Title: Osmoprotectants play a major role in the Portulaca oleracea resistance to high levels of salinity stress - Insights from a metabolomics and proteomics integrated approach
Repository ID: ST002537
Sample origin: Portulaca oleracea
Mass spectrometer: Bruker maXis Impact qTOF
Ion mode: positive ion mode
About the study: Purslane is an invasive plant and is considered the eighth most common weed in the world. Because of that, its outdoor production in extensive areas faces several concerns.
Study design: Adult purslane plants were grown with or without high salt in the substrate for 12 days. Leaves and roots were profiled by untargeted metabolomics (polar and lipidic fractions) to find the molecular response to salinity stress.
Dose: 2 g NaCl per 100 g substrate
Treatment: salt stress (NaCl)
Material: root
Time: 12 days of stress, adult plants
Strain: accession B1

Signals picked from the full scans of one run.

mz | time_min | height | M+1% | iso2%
97.0 | 18.64 | 1.5e3 | - | -
119.1 | 18.67 | 2.2e3 | - | -
102.1 | 18.68 | 1.5e3 | - | -
96.5 | 18.68 | 1.4e3 | - | -
105.0 | 18.74 | 1.8e3 | - | -
114.0 | 18.74 | 1.5e3 | - | -
131.0 | 18.84 | 1.1e3 | - | -
102.1 | 18.85 | 1.2e3 | - | -
201.0 | 18.86 | 1.2e3 | - | -
119.1 | 18.92 | 1.5e3 | - | -
201.0 | 18.94 | 1.3e3 | - | -
149.0 | 19.01 | 1.9e3 | - | -
175.0 | 19.03 | 1.4e3 | - | -
238.0 | 19.05 | 1.7e3 | - | -
201.0 | 19.07 | 1.1e3 | - | -
119.1 | 19.14 | 2.0e3 | - | -
96.5 | 19.23 | 1.5e3 | - | -
201.0 | 19.23 | 1.1e3 | - | -
119.1 | 19.24 | 1.5e3 | - | -
96.5 | 19.33 | 1.4e3 | - | -
205.0 | 19.33 | 1.2e3 | - | -
119.1 | 19.35 | 1.4e3 | - | -
96.5 | 19.40 | 1.4e3 | - | -
236.0 | 19.41 | 1.6e3 | - | -
119.1 | 19.43 | 1.4e3 | - | -
102.1 | 19.53 | 1.1e3 | - | -
96.5 | 19.53 | 1.4e3 | - | -
238.0 | 19.54 | 1.7e3 | - | -
236.0 | 19.57 | 1.7e3 | - | -
175.0 | 19.57 | 1.5e3 | - | -
205.0 | 19.59 | 1.5e3 | - | -
119.1 | 19.63 | 1.6e3 | - | -
105.0 | 19.67 | 1.4e3 | - | -
175.0 | 19.67 | 1.4e3 | - | -
102.1 | 19.69 | 1.0e3 | - | -
149.0 | 19.69 | 1.5e3 | - | -
105.0 | 19.73 | 1.5e3 | - | -
119.1 | 19.74 | 1.8e3 | - | -
220.0 | 19.78 | 1.7e3 | - | -
105.0 | 19.79 | 1.8e3 | - | -
160.0 | 19.82 | 1.8e3 | - | -
149.0 | 19.84 | 1.6e3 | - | -
105.0 | 19.89 | 2.1e3 | - | -
87.0 | 19.90 | 1.6e3 | - | -
96.5 | 19.91 | 1.6e3 | - | -
236.0 | 19.91 | 1.3e3 | - | -
205.0 | 19.97 | 1.3e3 | - | -
175.0 | 19.98 | 1.3e3 | - | -
119.1 | 20.02 | 1.3e3 | - | -
236.0 | 20.05 | 1.5e3 | - | -
